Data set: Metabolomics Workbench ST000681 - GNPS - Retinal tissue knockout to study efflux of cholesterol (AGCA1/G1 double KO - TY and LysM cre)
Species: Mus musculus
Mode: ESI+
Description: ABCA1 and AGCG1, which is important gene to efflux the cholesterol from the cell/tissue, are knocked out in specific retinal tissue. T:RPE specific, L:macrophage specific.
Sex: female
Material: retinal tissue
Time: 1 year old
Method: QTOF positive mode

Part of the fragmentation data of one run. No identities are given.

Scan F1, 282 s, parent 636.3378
m/z:
223.052 224.056 225.060 280.119 281.120 336.182 337.183 453.119 455.131 456.135 509.187 510.184 511.191 512.192 567.256 568.255 624.320
Height:
0.04 0.04 0.02 0.03 0.04 0.02 0.03 0.03 0.05 0.07 0.16 0.03 0.15 0.26 0.04 0.16 1.00

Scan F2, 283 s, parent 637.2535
m/z:
223.055 224.059 337.183 455.130 456.130 509.186 510.190 511.190 511.216 512.196 565.250 567.260 568.258 621.316 624.317
Height:
0.02 0.03 0.02 0.07 0.04 0.14 0.02 0.09 0.03 0.21 0.03 0.03 0.13 0.13 1.00

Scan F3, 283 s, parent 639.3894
m/z:
215.142 216.146 223.051 224.054 242.198 271.205 272.208 279.113 280.117 335.176 336.180 397.060 398.063 434.157 453.121 454.125 509.183 510.187 565.247 566.248 620.335 621.310 622.312 623.365 623.751 623.956 624.134 624.322
Height:
0.06 0.05 0.09 0.07 0.03 0.10 0.13 0.12 0.11 0.17 0.19 0.03 0.05 0.04 0.11 0.19 0.30 0.50 0.22 0.69 0.06 0.15 1.00 0.11 0.11 0.08 0.12 0.08

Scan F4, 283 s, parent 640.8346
m/z:
215.143 223.052 224.055 241.063 271.206 272.210 279.114 280.118 335.177 336.180 397.059 398.065 433.153 434.156 453.122 454.127 455.127 509.186 510.189 511.191 512.195 565.248 566.252 567.253 568.254 622.314 623.317 624.321
Height:
0.03 0.14 0.08 0.03 0.06 0.08 0.11 0.11 0.06 0.09 0.05 0.06 0.04 0.05 0.19 0.31 0.04 0.26 0.72 0.18 0.06 0.03 0.21 0.16 0.07 0.46 1.00 0.49

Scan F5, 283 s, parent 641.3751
m/z:
336.181 337.183 454.123 455.130 456.132 510.187 511.191 512.194 567.255 568.257 622.318 623.318 624.319
Height:
0.02 0.02 0.02 0.04 0.03 0.05 0.12 0.14 0.07 0.15 0.03 0.15 1.00

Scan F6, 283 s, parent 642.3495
m/z:
223.051 224.055 225.056 272.211 280.117 281.121 336.182 337.185 338.185 454.124 455.132 456.130 510.193 511.192 512.195 513.197 567.251 568.257 569.257 623.321 624.320 625.323 642.346
Height:
0.03 0.03 0.02 0.03 0.03 0.03 0.03 0.03 0.02 0.03 0.06 0.07 0.05 0.19 0.31 0.05 0.05 0.21 0.05 0.06 1.00 0.52 0.11

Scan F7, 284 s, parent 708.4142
m/z:
88.113 643.294 706.159 708.414
Height:
0.15 0.12 0.02 1.00

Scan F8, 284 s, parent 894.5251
m/z:
695.501 708.415 894.533
Height:
0.25 1.00 0.33

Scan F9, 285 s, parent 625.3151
m/z:
147.116 159.081 175.017 205.042 213.165 215.144 223.053 241.064 243.175 244.999 271.207 279.116 297.127 321.031 335.176 377.093 397.061 433.156 453.124 509.186 565.248 621.310 625.322
Height:
0.03 0.03 0.03 0.03 0.03 0.09 0.46 0.10 0.03 0.04 0.15 0.33 0.09 0.04 0.09 0.06 0.21 0.20 0.65 1.00 0.15 0.67 0.08

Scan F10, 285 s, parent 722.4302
m/z:
102.129 453.123 509.184 565.249 621.310 659.267 722.427
Height:
0.17 0.02 0.06 0.03 0.40 0.24 1.00

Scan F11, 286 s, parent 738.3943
m/z:
118.087 118.123 509.188 565.250 621.310 659.273 722.428 738.403
Height:
0.02 0.05 0.04 0.03 0.50 0.03 1.00 0.22

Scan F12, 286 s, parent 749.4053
m/z:
87.056 129.103 509.187 565.246 621.310 659.265 722.426 738.408 738.513 749.403
Height:
0.02 0.30 0.02 0.02 0.41 0.03 1.00 0.48 0.04 0.21

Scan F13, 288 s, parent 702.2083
m/z:
223.063 285.009 297.082 299.060 355.070 359.028 371.101 429.087 445.120 592.451 667.173 702.214
Height:
0.05 0.03 0.03 0.05 0.19 0.08 0.21 0.13 0.15 1.00 0.04 0.37

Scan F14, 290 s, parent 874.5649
m/z:
313.274 597.489 857.517 874.557
Height:
0.05 1.00 0.24 0.38

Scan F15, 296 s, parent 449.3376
m/z:
59.063 149.023 275.165 279.151 293.178 301.139 391.288 413.265 419.316 449.341
Height:
1.00 0.42 0.08 0.02 0.03 0.06 0.14 0.84 0.22 0.41

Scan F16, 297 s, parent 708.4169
m/z:
88.113 223.052 271.206 279.116 335.179 453.122 509.186 565.251 621.314 638.333 708.417
Height:
0.18 0.04 0.03 0.04 0.04 0.09 0.28 0.22 1.00 0.13 0.87

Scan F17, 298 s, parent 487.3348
m/z:
59.062 263.081 301.142 319.144 375.208 427.349 431.270 438.412 470.403 487.338
Height:
0.06 0.14 0.02 0.29 0.70 0.02 0.40 0.02 0.02 1.00

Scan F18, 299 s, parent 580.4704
m/z:
59.063 133.065 263.083 263.236 279.235 301.141 302.144 319.144 375.208 413.305 429.302 431.270 470.385 487.234 487.268 487.335 487.409 563.373 563.398 580.468
Height:
0.13 0.16 0.04 0.06 0.02 0.58 0.58 0.08 0.30 0.84 0.04 0.20 0.02 0.03 0.02 0.48 0.10 0.02 0.02 1.00

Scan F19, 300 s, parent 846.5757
m/z:
59.063 133.062 184.072 219.176 263.236 301.141 302.144 375.209 413.305 414.272 455.314 456.317 487.321 487.343 487.411 545.502 563.380 580.301 580.403 580.467 647.492 759.425 846.565
Height:
0.02 0.01 0.01 0.01 0.01 0.08 0.09 0.01 0.18 0.02 0.02 0.02 0.01 0.02 0.01 0.01 0.01 0.04 0.10 0.21 0.01 0.01 1.00

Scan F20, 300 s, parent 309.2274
m/z:
59.049 59.059 127.090
Height:
0.23 0.45 1.00

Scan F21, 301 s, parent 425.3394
m/z:
284.299 309.196 309.226 337.222 353.263 354.192 354.250 354.373 371.207 395.256 395.272 395.384 412.274 412.301 412.364 412.394 412.426 425.335
Height:
0.09 0.04 0.04 0.05 0.03 0.02 0.02 1.00 0.04 0.03 0.07 0.13 0.03 0.04 0.04 0.03 0.07 0.13

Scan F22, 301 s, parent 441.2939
m/z:
59.064 88.112 149.023 167.034 266.253 268.979 275.161 284.292 289.196 293.171 293.184 307.198 309.236 337.218 354.374 395.270 395.389 412.290 412.352 412.414 412.428 416.224 425.284 425.338 425.389 433.251 433.333 433.405
Height:
0.03 0.06 0.68 0.05 0.04 0.04 0.08 0.04 0.03 0.05 0.08 0.07 0.08 0.06 1.00 0.06 0.22 0.17 0.03 0.04 0.03 0.06 0.07 0.29 0.06 0.04 0.94 0.07

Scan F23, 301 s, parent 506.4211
m/z:
74.096 88.114 149.024 203.122 275.161 284.299 293.175 307.185 337.226 353.251 354.372 395.263 395.373 395.402 408.347 412.294 412.305 416.223 425.206 425.245 425.337 425.353 433.207 433.246 433.336 441.298 441.364 506.425
Height:
0.03 0.20 0.29 0.05 0.05 0.08 0.06 0.03 0.05 0.03 1.00 0.05 0.05 0.11 0.05 0.04 0.05 0.10 0.04 0.04 0.11 0.10 0.11 0.04 0.70 0.92 0.03 0.15

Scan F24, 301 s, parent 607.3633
m/z:
59.063 301.141 354.372 412.300 412.402 425.342 433.334 441.302 441.329 441.377 506.296 506.414 579.286 579.330 579.378 579.420 579.474 579.532
Height:
0.12 1.00 0.22 0.04 0.02 0.09 0.21 0.19 0.02 0.04 0.03 0.06 0.11 0.06 0.03 0.04 0.04 0.07

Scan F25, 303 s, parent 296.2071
m/z:
121.028 149.022 205.084 279.157
Height:
0.04 1.00 0.15 0.13

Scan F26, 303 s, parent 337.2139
m/z:
59.063 149.023 205.085 279.162 337.213
Height:
0.80 1.00 0.16 0.15 0.07

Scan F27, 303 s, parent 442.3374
m/z:
59.050 117.094 149.023 159.074 175.128 205.090 233.166 279.092 279.150 279.165 284.300 297.074 337.202 337.220 337.254 366.209 366.263 366.328 366.375 375.343 391.282 425.313 425.354 425.403 436.275 436.339 436.368 442.333
Height:
0.22 0.13 0.97 0.10 0.29 0.21 0.07 0.24 0.08 0.17 0.33 0.07 0.17 0.23 0.16 0.14 1.00 0.08 0.83 0.10 0.09 0.58 0.10 0.30 0.12 0.24 0.12 0.60

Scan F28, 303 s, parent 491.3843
m/z:
59.063 147.114 149.023 175.128 205.086 233.177 279.096 279.161 284.202 284.297 296.284 327.289 337.224 349.253 366.264 366.373 419.309 425.315 425.400 436.268 436.341 436.368 436.395 441.400 442.310 442.339 442.375 491.386
Height:
1.00 0.04 0.19 0.10 0.08 0.05 0.12 0.19 0.03 0.12 0.03 0.09 0.05 0.03 0.49 0.33 0.04 0.30 0.04 0.04 0.06 0.04 0.06 0.04 0.06 0.28 0.06 0.37

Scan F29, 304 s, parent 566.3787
m/z:
59.061 113.061 133.062 149.020 175.132 205.090 279.093 279.173 284.296 337.214 357.293 366.267 366.372 399.292 407.256 425.312 425.411 436.303 442.287 442.332 491.293 491.367 491.393 510.182 548.507 549.337 549.418 566.379
Height:
0.10 0.09 0.17 0.09 0.08 0.12 0.17 0.23 0.25 0.08 0.10 0.70 0.70 0.49 0.08 0.61 0.09 0.15 0.30 0.75 0.16 0.22 1.00 0.14 0.08 0.23 0.23 0.28

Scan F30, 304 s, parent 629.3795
m/z:
59.063 149.022 278.243 279.166 284.294 284.302 337.201 337.316 366.222 366.265 366.373 399.290 415.339 418.242 425.304 425.320 425.383 442.327 442.381 491.254 491.383 491.409 510.194 549.350 566.421 566.449 566.473 612.450
Height:
0.55 0.14 0.13 0.17 0.16 0.14 0.14 0.17 0.18 0.56 0.46 0.59 0.14 0.13 0.25 0.26 0.13 0.42 0.12 0.14 1.00 0.17 0.30 0.12 0.22 0.14 0.12 0.18

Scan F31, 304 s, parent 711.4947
m/z:
59.062 184.073 675.428 675.544 711.503
Height:
0.04 0.54 0.04 1.00 0.50

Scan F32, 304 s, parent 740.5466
m/z:
184.073 425.311 675.429 675.543 693.509 711.419 711.497 740.548
Height:
0.22 0.02 0.05 1.00 0.03 0.02 0.97 0.09

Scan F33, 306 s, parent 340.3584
m/z:
102.091 130.121 149.021 205.086 256.264 301.138 313.138 313.230 313.289 321.321 338.221 338.340 340.355
Height:
0.01 0.01 0.07 0.02 0.01 0.56 0.03 0.02 0.01 0.01 0.07 0.17 1.00

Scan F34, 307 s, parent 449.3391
m/z:
59.062 121.028 149.023 167.033 279.159 340.359 391.281 449.339
Height:
0.39 0.02 1.00 0.07 0.06 0.03 0.23 0.14

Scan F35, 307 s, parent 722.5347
m/z:
184.073 678.506 722.530
Height:
0.42 1.00 0.15

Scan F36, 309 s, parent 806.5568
m/z:
184.074 569.461 603.533 621.553 622.318 623.324 623.504 665.516 692.503 710.425 710.512 748.551 806.553
Height:
0.20 0.03 0.03 0.03 0.08 0.06 1.00 0.05 0.06 0.20 1.00 0.03 0.92

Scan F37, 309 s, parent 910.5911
m/z:
184.073 623.502 710.508 723.535 724.539 725.542 806.562 852.556
Height:
0.03 0.03 0.03 0.10 0.17 1.00 0.05 0.29

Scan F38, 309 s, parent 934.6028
m/z:
184.072 527.300 637.300 693.359 723.534 724.534 725.542 731.417 749.428 805.498 852.553 876.554 910.555
Height:
0.05 0.03 0.03 0.05 0.10 0.19 1.00 0.02 0.07 0.02 0.26 0.32 0.72

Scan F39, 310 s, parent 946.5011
m/z:
184.073 223.972 415.176 471.238 503.191 527.300 531.217 563.232 581.241 619.289 637.303 675.355 693.365 723.532 724.538 725.544 731.420 749.428 761.490 805.497 852.556 859.460 861.559 876.552 910.554 934.639 946.494
Height:
0.02 0.02 0.02 0.02 0.02 0.04 0.44 0.01 0.03 0.01 0.05 0.02 0.06 0.02 0.04 0.23 0.04 0.08 0.01 0.03 0.07 0.17 0.01 0.41 0.23 0.57 1.00

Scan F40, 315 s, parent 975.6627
m/z:
59.063 691.469 815.463 852.555 874.539 975.668
Height:
0.02 0.04 0.04 0.18 0.41 1.00

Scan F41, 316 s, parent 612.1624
m/z:
223.064 225.040 297.084 299.062 301.141 302.145 309.217 352.236 352.357 355.070 413.303 580.295 580.356 580.394 580.419 580.461 580.489 580.563 595.127
Height:
0.07 0.04 0.18 0.21 0.14 0.18 0.02 0.07 1.00 0.16 0.04 0.05 0.03 0.03 0.03 0.04 0.05 0.03 0.02

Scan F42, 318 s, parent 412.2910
m/z:
59.052 87.046 117.091 149.022 179.103 227.195 235.169 277.215 395.262 395.391 412.289
Height:
0.06 0.02 0.02 1.00 0.05 0.04 0.29 0.11 0.06 0.05 0.09

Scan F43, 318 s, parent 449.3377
m/z:
59.063 149.023 179.109 235.167 277.214 395.262 395.392 412.286 412.306 412.374 412.413 449.341
Height:
1.00 0.16 0.03 0.08 0.04 0.03 0.04 0.05 0.03 0.02 0.04 0.20

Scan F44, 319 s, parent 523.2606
m/z:
59.064 107.051 117.066 131.088 132.137 145.064 149.025 159.020 159.079 169.083 215.078 230.248 235.168 253.120 277.217 395.264 395.381 395.400 412.272 412.294 412.387 412.414 429.370 449.338 449.411 523.260
Height:
0.04 0.04 0.02 0.09 0.04 0.03 0.21 0.04 0.45 0.03 0.06 0.05 0.15 0.05 0.06 0.16 0.03 0.05 0.04 0.09 0.04 0.12 0.02 1.00 0.04 0.54

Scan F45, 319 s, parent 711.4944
m/z:
59.063 119.086 385.295 519.368 533.350 599.499 653.442 670.469 709.228 711.493
Height:
0.06 0.02 0.01 0.01 0.01 0.01 0.35 0.13 0.01 1.00

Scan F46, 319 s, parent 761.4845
m/z:
219.174 576.501 653.439 670.469 711.494
Height:
0.02 0.08 0.14 0.05 1.00

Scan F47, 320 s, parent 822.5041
m/z:
184.073 778.539 822.500
Height:
0.30 1.00 0.30

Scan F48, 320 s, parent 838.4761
m/z:
184.073 649.516 681.480 778.539 780.542 822.500 838.475
Height:
0.08 0.07 0.03 1.00 0.09 0.69 0.27

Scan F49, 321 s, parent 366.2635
m/z:
88.113 149.022 205.087 301.140 313.147 366.262
Height:
1.00 0.13 0.02 0.40 0.02 0.06

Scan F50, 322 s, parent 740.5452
m/z:
88.113 184.074 621.343 679.377 701.562 740.547
Height:
0.10 0.44 0.27 0.33 1.00 0.68

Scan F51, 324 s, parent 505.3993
m/z:
59.063 165.091 205.128 391.285 401.345 413.270 429.373 478.389 505.404
Height:
0.33 0.09 0.03 0.02 0.04 0.09 1.00 0.15 0.17
